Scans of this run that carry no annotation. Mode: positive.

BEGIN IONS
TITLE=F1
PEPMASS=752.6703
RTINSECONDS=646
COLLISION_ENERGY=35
89.060 17
119.074 17
133.085 15
179.020 17
227.200 69
263.183 18
277.778 17
347.719 22
403.194 21
414.662 21
501.794 24
518.325 20
587.535 24
638.033 20
684.045 21
711.380 58
749.829 19
752.662 100
END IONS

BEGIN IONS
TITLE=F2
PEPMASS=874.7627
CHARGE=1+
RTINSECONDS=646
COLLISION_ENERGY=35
137.096 3
165.091 100
205.122 3
429.373 12
874.764 8
END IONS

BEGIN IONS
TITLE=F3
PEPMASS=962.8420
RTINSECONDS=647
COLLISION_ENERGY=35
99.069 12
109.039 10
111.926 12
149.894 15
153.051 17
153.883 15
165.090 34
486.279 22
516.476 50
534.487 100
748.094 26
949.189 24
962.849 84
END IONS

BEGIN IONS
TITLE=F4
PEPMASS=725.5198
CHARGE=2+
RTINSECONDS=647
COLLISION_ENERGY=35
133.085 100
134.089 25
147.344 23
147.354 50
147.363 26
147.374 21
147.383 18
173.455 43
173.465 68
177.112 64
221.139 22
226.611 18
444.384 34
649.564 37
681.603 23
708.683 55
727.641 60
1126.819 20
END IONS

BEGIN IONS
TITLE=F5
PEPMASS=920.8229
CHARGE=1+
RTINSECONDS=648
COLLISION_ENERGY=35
97.100 30
99.985 31
119.948 35
123.036 37
130.098 32
133.086 44
142.814 34
154.056 48
165.091 71
177.202 44
191.165 48
350.994 49
353.928 49
461.722 49
578.521 100
601.519 72
602.520 70
879.928 58
END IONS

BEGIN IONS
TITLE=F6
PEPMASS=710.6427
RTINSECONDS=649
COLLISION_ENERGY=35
89.060 46
128.971 13
133.086 18
182.820 14
185.965 14
369.354 25
383.334 100
384.147 23
440.209 22
441.213 15
496.274 46
497.275 41
552.334 24
609.401 38
665.465 66
692.695 55
699.669 14
710.647 23
END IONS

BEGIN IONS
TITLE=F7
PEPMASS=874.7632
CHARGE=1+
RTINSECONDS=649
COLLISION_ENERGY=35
137.096 2
165.091 100
205.122 3
429.372 13
874.763 8
END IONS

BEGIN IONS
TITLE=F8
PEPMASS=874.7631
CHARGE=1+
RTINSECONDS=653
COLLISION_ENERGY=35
137.096 2
165.091 100
205.122 2
429.372 13
874.760 10
END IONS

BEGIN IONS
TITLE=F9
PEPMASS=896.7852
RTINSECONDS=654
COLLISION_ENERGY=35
95.085 29
104.072 28
109.101 63
117.910 25
134.956 27
151.042 30
163.040 33
165.090 46
299.143 37
320.229 42
467.374 100
493.389 76
577.516 74
781.707 44
844.887 49
END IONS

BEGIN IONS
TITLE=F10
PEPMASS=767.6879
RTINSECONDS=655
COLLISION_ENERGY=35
90.003 16
118.851 29
148.155 36
157.812 37
160.906 31
174.097 36
191.961 36
223.856 38
241.774 36
250.770 40
262.730 37
302.787 38
365.991 42
373.917 38
733.241 43
749.719 100
762.921 49
END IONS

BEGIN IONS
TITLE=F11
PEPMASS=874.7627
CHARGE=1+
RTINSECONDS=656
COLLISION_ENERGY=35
137.096 2
165.091 100
429.373 16
430.376 3
549.430 3
550.434 6
END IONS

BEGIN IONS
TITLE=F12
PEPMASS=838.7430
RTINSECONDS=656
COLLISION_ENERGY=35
95.085 33
98.079 23
125.932 24
134.958 25
139.092 29
141.978 30
165.090 40
183.131 36
201.985 33
211.208 31
227.989 34
261.168 39
262.731 35
348.089 41
523.470 37
565.477 45
652.567 48
820.722 100
END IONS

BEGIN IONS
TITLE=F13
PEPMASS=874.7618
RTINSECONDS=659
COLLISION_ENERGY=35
109.101 3
137.096 4
165.091 100
166.095 2
255.268 2
304.689 3
341.964 3
429.374 18
430.377 9
455.744 3
499.916 3
505.275 2
525.823 3
549.432 5
550.434 9
673.778 3
856.733 3
END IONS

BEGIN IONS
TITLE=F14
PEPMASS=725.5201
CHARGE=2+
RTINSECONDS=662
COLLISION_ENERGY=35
133.086 65
147.352 23
147.362 41
147.372 18
147.382 16
165.091 52
173.462 100
174.400 13
177.112 31
184.203 13
221.138 18
222.667 15
231.636 14
244.753 13
271.092 14
443.316 25
566.113 14
708.671 34
END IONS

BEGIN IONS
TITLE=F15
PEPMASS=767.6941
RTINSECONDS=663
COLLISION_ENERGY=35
165.189 67
224.215 82
339.688 79
554.608 100
559.162 87
621.698 87
624.211 87
END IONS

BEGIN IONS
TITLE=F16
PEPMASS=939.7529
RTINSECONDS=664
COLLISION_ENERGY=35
122.925 54
124.115 55
125.043 58
146.988 62
149.018 69
149.983 72
165.090 80
207.152 83
248.772 88
278.074 79
505.302 96
526.982 97
599.895 89
862.804 86
876.745 100
END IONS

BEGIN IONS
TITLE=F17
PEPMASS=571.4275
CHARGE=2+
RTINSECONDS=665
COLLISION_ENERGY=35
133.085 83
134.089 16
173.449 15
173.455 38
173.464 100
177.111 39
221.138 15
221.583 13
276.475 12
341.127 12
344.227 12
371.227 36
372.232 23
373.233 15
502.799 15
528.293 11
555.435 36
573.362 56
END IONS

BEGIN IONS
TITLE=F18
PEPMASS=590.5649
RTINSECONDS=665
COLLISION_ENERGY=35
89.060 1
96.080 1
141.051 1
143.060 1
242.747 1
253.787 1
325.695 1
380.867 1
583.285 1
590.565 100
END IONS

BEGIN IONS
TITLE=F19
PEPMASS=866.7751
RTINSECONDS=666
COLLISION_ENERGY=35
95.085 77
97.101 27
109.101 42
111.099 30
121.140 38
133.086 49
156.938 38
376.925 55
416.350 52
434.362 100
435.367 61
524.384 49
575.503 89
702.786 65
803.717 62
813.503 53
821.724 69
END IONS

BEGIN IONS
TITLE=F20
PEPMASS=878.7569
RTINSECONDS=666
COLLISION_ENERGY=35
97.101 4
117.090 4
133.085 9
137.059 5
165.090 5
177.091 4
177.112 6
270.088 8
271.095 6
283.095 5
285.111 76
413.340 5
536.384 9
549.392 23
591.438 4
815.690 100
843.684 14
861.604 4
END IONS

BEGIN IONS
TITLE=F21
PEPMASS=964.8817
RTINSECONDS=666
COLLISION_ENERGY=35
117.090 36
119.085 49
121.101 39
126.159 27
133.085 100
133.100 30
138.142 28
149.132 33
155.856 38
163.987 33
177.112 75
205.107 36
230.751 37
300.153 42
418.063 43
418.195 41
947.685 72
END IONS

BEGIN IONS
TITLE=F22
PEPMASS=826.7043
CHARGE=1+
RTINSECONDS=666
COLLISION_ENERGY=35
160.075 13
165.091 18
240.268 3
399.337 100
420.764 2
589.555 2
END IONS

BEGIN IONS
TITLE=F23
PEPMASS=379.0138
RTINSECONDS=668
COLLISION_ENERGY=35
69.070 38
83.072 35
89.059 100
91.000 37
130.954 33
132.855 32
146.898 38
262.154 40
362.687 33
END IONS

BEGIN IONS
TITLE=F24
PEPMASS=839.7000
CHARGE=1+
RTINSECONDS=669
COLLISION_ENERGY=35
160.075 12
165.090 9
411.337 100
839.699 2
END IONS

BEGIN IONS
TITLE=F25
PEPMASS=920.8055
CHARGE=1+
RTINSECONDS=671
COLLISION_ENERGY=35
133.085 4
149.095 2
163.111 5
165.090 29
177.091 2
177.112 3
191.106 3
205.122 4
219.137 2
429.323 2
429.372 100
601.518 7
603.534 8
605.546 4
885.790 3
END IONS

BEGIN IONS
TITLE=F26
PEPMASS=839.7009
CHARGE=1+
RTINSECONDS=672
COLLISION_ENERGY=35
160.075 10
165.091 8
411.337 100
END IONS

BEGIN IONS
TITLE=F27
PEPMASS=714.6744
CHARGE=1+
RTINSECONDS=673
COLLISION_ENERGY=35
89.060 33
91.084 24
202.247 25
266.334 19
283.264 35
299.259 41
392.466 22
682.682 22
696.665 25
697.971 27
714.679 100
END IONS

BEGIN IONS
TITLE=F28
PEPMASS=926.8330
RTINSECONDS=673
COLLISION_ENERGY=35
95.085 98
110.142 47
110.963 54
116.091 53
152.915 78
159.172 66
192.804 67
193.835 72
253.235 69
830.734 100
END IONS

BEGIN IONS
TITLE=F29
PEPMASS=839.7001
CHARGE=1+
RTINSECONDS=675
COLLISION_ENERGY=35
160.075 11
165.090 8
265.252 3
411.337 100
END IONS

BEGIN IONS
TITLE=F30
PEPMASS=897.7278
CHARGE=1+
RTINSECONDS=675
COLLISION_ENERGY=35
95.085 4
109.101 3
115.066 2
163.048 2
165.090 19
235.909 3
263.815 3
306.183 3
321.239 8
451.353 11
469.364 100
494.387 4
602.096 3
641.510 4
877.451 3
897.733 93
END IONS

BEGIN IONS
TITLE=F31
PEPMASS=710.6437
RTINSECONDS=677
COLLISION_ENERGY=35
89.060 72
133.086 36
149.154 20
157.855 21
158.049 22
175.931 19
327.079 24
369.355 74
397.387 30
440.210 27
450.521 19
496.274 54
497.276 65
553.339 46
609.398 40
665.464 100
665.555 64
701.682 24
END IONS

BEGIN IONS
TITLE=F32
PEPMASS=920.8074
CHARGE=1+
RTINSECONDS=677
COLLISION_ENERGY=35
95.085 3
121.101 3
133.085 6
163.111 3
165.090 29
177.091 2
177.112 4
191.107 3
219.137 3
429.372 100
601.518 16
603.532 10
604.702 3
605.548 14
619.528 3
620.530 2
705.144 2
885.789 7
END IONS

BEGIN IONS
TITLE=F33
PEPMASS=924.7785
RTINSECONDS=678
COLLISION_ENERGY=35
109.101 25
117.091 26
133.085 62
165.090 67
177.112 33
185.813 30
196.850 28
198.928 28
210.054 28
252.961 30
301.004 31
342.696 32
443.348 34
453.187 32
493.386 36
495.403 67
521.418 48
924.771 100
END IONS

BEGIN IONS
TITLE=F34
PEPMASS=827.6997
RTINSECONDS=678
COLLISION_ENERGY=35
99.135 4
101.018 4
111.019 6
156.035 7
160.075 11
165.091 13
172.035 8
243.033 9
312.340 9
359.658 8
399.337 100
460.758 10
501.156 10
526.509 9
663.214 9
END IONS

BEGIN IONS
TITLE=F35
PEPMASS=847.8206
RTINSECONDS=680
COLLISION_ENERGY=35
130.043 13
149.819 12
159.933 11
191.926 15
195.185 12
215.953 13
238.196 14
252.123 14
264.268 100
283.263 14
419.352 24
502.500 29
533.205 15
661.996 14
683.603 15
784.756 53
816.285 13
829.719 17
END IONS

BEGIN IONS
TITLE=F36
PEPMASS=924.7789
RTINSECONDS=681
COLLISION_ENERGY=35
95.085 33
126.001 22
133.086 49
141.013 23
163.946 25
166.170 25
177.111 41
197.773 24
201.174 24
212.877 26
272.720 35
292.161 27
317.180 27
385.363 29
497.406 28
503.921 31
710.996 31
924.772 100
END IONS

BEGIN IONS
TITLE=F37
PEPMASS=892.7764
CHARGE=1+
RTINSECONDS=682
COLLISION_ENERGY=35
151.075 4
165.091 9
271.132 4
284.104 7
285.112 7
297.112 6
299.127 61
429.336 2
429.371 3
550.401 14
563.408 14
579.532 2
591.497 3
619.528 5
829.705 100
END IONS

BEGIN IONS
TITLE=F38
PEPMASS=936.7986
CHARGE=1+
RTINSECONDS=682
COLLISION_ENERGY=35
109.101 9
151.075 8
165.091 100
175.074 7
189.091 8
191.106 8
203.106 9
205.121 14
416.364 9
427.357 84
429.372 78
430.375 7
445.366 10
549.428 64
567.438 18
663.116 8
721.170 8
873.729 32
END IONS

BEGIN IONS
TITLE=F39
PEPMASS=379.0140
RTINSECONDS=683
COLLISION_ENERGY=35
68.050 33
71.085 50
78.888 33
89.059 100
151.096 67
195.122 43
346.845 41
354.133 43
END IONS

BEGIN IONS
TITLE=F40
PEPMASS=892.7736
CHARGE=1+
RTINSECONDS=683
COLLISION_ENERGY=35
95.085 4
284.103 5
285.109 8
286.114 4
297.112 4
298.115 3
299.127 29
300.130 33
301.133 9
551.403 7
552.407 9
564.412 7
565.416 7
579.530 6
599.503 4
603.534 4
830.707 10
831.712 100
END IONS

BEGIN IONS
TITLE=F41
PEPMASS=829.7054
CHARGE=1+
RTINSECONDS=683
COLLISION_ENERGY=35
151.075 12
271.132 7
272.136 8
284.104 22
285.109 23
286.115 16
297.111 10
298.116 9
299.127 100
300.131 98
301.133 29
550.398 11
551.403 19
552.408 26
563.409 8
564.412 28
565.415 29
816.686 8
END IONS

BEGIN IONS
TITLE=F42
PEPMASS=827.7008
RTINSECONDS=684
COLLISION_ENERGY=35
160.075 11
165.091 10
399.337 100
END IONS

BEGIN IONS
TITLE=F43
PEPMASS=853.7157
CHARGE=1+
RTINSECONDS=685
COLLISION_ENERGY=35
160.075 12
165.091 8
425.353 100
END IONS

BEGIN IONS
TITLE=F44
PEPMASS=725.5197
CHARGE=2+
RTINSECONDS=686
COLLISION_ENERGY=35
133.085 46
133.102 6
134.089 8
143.857 6
165.344 6
166.820 6
173.460 100
177.112 30
249.840 9
256.191 7
304.066 7
351.783 7
377.876 8
479.738 9
514.072 8
531.383 7
552.090 8
775.734 8
END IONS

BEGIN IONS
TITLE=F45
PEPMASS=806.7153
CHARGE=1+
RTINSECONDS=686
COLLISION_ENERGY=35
89.059 64
95.085 68
98.941 37
109.842 43
112.016 45
134.147 45
146.006 49
257.045 69
324.970 69
372.887 61
535.471 100
691.379 82
END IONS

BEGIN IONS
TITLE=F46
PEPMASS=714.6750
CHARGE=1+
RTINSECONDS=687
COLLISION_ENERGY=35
141.862 17
164.885 17
185.135 17
299.258 32
371.371 26
430.316 71
435.815 16
513.608 16
601.755 20
696.616 100
END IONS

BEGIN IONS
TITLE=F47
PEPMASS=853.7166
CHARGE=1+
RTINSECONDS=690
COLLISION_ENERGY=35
160.075 10
165.090 10
425.352 100
425.387 2
488.500 3
761.624 4
END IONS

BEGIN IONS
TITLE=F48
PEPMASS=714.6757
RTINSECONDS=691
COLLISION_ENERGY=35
82.967 8
283.264 12
430.317 41
591.957 10
624.354 9
696.616 100
END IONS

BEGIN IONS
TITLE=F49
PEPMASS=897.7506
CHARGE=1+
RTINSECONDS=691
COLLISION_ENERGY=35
95.085 2
97.110 2
248.176 3
294.004 3
321.241 3
451.354 5
469.365 25
600.506 7
641.515 7
897.743 100
END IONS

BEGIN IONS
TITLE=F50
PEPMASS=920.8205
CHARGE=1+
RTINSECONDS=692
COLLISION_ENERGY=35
95.085 4
133.086 7
165.090 41
177.112 6
429.372 100
573.485 3
599.504 6
601.516 6
602.525 4
603.530 4
604.536 3
605.542 7
619.526 6
620.537 3
621.539 3
857.732 7
903.654 5
920.819 5
END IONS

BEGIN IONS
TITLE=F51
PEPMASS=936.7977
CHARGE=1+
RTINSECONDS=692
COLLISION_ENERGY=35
149.060 9
165.091 100
166.094 10
179.070 10
211.089 9
292.315 10
429.343 10
429.372 53
430.376 51
431.379 30
445.365 17
447.384 12
448.387 16
449.391 13
549.430 96
565.426 12
683.229 14
873.729 31
END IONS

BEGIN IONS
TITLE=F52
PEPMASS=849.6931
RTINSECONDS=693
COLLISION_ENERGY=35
89.060 4
107.897 4
108.889 4
112.034 4
141.814 4
141.883 4
144.106 4
152.162 5
152.843 4
156.976 5
196.829 5
577.191 6
595.465 6
596.833 6
606.919 7
828.222 6
849.692 100
END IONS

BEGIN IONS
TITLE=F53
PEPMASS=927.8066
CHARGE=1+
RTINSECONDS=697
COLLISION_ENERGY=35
97.018 46
122.956 59
147.879 71
202.209 82
227.075 81
398.147 100
467.571 88
574.409 86
638.056 95
732.605 84
876.812 97
END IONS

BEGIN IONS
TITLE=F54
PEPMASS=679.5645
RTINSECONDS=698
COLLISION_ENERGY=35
117.115 3
130.922 3
132.882 3
147.104 3
158.806 3
217.085 13
228.218 3
238.779 3
292.365 3
397.351 3
661.554 6
675.810 4
679.564 100
END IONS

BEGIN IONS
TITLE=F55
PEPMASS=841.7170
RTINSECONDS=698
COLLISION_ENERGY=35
160.075 11
165.090 7
254.284 2
413.352 100
841.714 2
END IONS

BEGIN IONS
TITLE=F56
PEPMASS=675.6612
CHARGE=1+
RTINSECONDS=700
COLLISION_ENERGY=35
89.059 3
97.131 1
133.086 2
137.954 1
150.966 1
153.183 1
185.157 1
229.094 1
237.050 1
326.204 1
332.071 1
382.880 1
430.299 1
546.645 1
607.026 1
654.742 2
675.661 100
END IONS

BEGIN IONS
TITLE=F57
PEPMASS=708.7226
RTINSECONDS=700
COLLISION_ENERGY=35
89.060 3
133.086 6
165.091 3
227.201 5
280.302 3
312.327 4
327.080 17
340.358 5
368.392 6
383.144 28
396.421 5
439.206 50
495.269 100
551.332 48
607.395 68
663.458 89
690.716 61
708.726 13
END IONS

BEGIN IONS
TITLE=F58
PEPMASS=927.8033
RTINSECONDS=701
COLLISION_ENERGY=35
168.977 79
169.045 72
175.861 69
466.655 78
481.054 79
532.504 94
635.489 100
END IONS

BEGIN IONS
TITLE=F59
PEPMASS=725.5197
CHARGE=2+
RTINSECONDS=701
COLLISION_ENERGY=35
133.085 100
134.089 21
173.456 84
173.466 88
177.112 57
210.575 14
221.138 27
227.201 17
267.421 17
289.676 15
430.376 22
479.593 15
515.184 15
536.464 17
718.009 20
727.562 23
942.411 20
1214.863 20
END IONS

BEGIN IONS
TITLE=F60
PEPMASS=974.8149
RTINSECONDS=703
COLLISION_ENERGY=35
98.950 32
103.068 35
209.783 52
241.141 58
299.040 61
496.884 74
546.487 100
955.113 69
974.822 71
END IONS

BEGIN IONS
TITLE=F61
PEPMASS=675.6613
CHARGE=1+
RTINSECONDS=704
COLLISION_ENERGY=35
89.059 10
123.131 6
269.707 4
287.139 4
450.713 5
460.281 6
675.661 100
END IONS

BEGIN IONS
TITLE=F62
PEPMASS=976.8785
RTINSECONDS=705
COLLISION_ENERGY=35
107.969 12
165.090 59
205.853 20
303.775 19
419.335 21
548.503 100
618.770 22
END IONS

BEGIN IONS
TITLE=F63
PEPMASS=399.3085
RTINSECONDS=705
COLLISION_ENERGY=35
67.997 18
77.104 13
109.086 14
111.044 20
124.883 14
125.098 14
275.224 17
286.279 17
296.295 24
319.379 15
399.308 100
END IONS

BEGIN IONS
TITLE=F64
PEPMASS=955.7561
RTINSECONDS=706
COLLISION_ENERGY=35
98.908 12
125.160 19
126.158 16
127.901 16
133.838 17
159.014 17
165.022 18
169.214 18
198.135 19
239.053 25
278.155 23
304.686 22
527.529 100
550.901 23
558.689 32
771.002 23
847.714 26
END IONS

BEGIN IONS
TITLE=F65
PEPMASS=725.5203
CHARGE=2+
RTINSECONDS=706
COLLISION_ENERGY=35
127.149 6
133.085 56
150.157 7
152.160 7
173.454 26
173.464 100
177.112 29
192.552 8
211.898 8
221.138 24
221.639 7
239.203 8
249.705 9
309.191 10
452.659 8
511.057 8
1155.094 10
1213.866 12
END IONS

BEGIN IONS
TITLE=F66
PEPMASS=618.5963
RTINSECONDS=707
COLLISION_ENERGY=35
89.060 1
116.083 1
165.953 1
618.596 100
END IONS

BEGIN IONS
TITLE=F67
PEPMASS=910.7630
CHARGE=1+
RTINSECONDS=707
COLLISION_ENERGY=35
93.026 46
101.081 46
115.147 63
127.090 71
136.136 60
147.118 82
155.887 85
184.159 74
208.262 81
220.812 86
352.311 95
358.158 80
558.414 100
647.107 89
END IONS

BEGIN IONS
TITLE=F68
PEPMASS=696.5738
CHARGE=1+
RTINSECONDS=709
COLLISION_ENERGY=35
81.070 1
89.059 2
95.085 1
115.130 1
133.086 1
165.091 1
166.209 1
199.226 1
210.024 1
276.037 1
321.098 1
357.347 1
542.252 1
607.895 1
696.573 100
END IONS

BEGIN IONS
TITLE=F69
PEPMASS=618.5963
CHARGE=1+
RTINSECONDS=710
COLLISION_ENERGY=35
173.458 2
618.596 100
END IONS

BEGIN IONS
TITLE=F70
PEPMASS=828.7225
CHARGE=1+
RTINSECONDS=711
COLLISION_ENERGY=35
90.080 1
95.085 2
135.941 2
165.090 5
202.124 2
203.974 3
205.155 3
274.952 3
312.067 3
348.022 3
411.890 3
529.402 4
782.939 3
811.692 29
828.719 100
END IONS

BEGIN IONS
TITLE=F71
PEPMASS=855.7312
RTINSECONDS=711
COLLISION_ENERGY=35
160.075 11
165.091 9
427.368 100
END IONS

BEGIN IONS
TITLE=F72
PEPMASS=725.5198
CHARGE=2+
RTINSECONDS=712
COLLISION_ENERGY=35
133.085 91
147.337 19
147.348 18
147.357 59
147.366 28
147.376 18
155.962 15
173.455 27
173.464 100
177.112 24
221.138 20
225.682 14
320.340 18
438.021 17
488.786 18
691.659 24
1126.822 20
1408.238 19
END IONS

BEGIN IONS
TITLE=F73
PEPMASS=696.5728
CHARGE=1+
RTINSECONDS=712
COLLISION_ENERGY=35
81.070 1
89.059 1
95.085 1
133.086 1
143.961 1
157.051 1
180.212 1
211.071 1
234.775 1
250.206 1
289.820 1
326.213 1
328.228 1
471.317 1
634.422 1
647.993 1
679.547 1
696.573 100
END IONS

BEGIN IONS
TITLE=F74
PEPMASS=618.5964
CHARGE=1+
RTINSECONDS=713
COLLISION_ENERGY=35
173.461 6
482.198 1
618.596 100
END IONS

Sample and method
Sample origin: Homo sapiens
Mass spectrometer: Obitrap ID-X Tribrid
Sample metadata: time: 219 days post-mortem; decomposition stage: Skeletonised; method: reversed-phase C18, positive ESI, lipidomics; material: tibial bone; clinical group: deceased body donor
Data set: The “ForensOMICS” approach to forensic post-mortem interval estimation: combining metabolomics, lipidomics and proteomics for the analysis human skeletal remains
